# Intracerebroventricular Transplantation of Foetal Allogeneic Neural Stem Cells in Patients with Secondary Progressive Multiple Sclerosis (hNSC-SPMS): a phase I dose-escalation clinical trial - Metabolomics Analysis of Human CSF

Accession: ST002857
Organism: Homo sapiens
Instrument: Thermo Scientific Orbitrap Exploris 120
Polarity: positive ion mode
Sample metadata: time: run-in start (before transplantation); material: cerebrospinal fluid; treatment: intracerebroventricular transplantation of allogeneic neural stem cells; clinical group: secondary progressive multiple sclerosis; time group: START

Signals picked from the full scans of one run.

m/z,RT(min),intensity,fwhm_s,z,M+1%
463.1308,2.47,9.8e5,3,1,41
653.1432,2.47,9.3e5,2,1,52
729.1513,2.48,2.9e6,4,1,59
74.0965,2.50,2.5e6,6,-,-
411.0939,2.50,1.6e6,6,1,23
425.2148,2.52,2.8e6,4,1,23
320.2561,2.52,3.7e6,1,1,16
399.2718,2.52,1.0e6,1,1,21
144.9822,2.53,2.2e7,6,1,5
90.9768,2.53,2.4e6,5,1,1
355.2456,2.53,9.5e5,1,1,16
121.9663,2.53,9.5e5,6,-,-
480.1576,2.58,2.6e7,2,1,36
297.0825,2.58,1.3e7,2,1,5
298.0816,2.58,2.0e6,2,1,8
429.0890,2.58,2.0e6,2,1,29
224.0634,2.58,1.8e6,2,-,-
299.0618,2.58,1.7e6,2,-,-
248.0589,2.58,1.1e6,2,1,8
281.0513,2.58,1.0e6,2,-,-
485.1125,2.59,4.6e8,2,1,44
445.1202,2.59,5.9e7,2,1,37
463.1308,2.59,5.6e7,2,1,35
371.1013,2.59,1.4e7,2,1,20
223.0636,2.59,1.2e7,2,1,5
489.1064,2.59,7.9e6,1,1,21
553.1003,2.59,6.9e6,1,1,34
167.0554,2.59,6.3e6,2,1,6
149.0449,2.59,3.7e6,2,-,-
507.0947,2.59,2.6e6,1,1,34
190.0714,2.59,2.3e6,2,1,5
501.0866,2.59,1.4e6,2,1,32
470.0897,2.59,9.7e5,2,1,44
327.2507,2.59,1.5e6,1,1,16
637.1093,2.60,2.2e6,1,1,52
857.1862,2.61,4.1e6,2,1,78
702.2140,2.61,1.1e6,5,1,58
121.9663,2.62,9.6e5,5,1,4
144.9822,2.63,2.1e7,12,1,5
630.1746,2.63,2.4e6,1,1,51
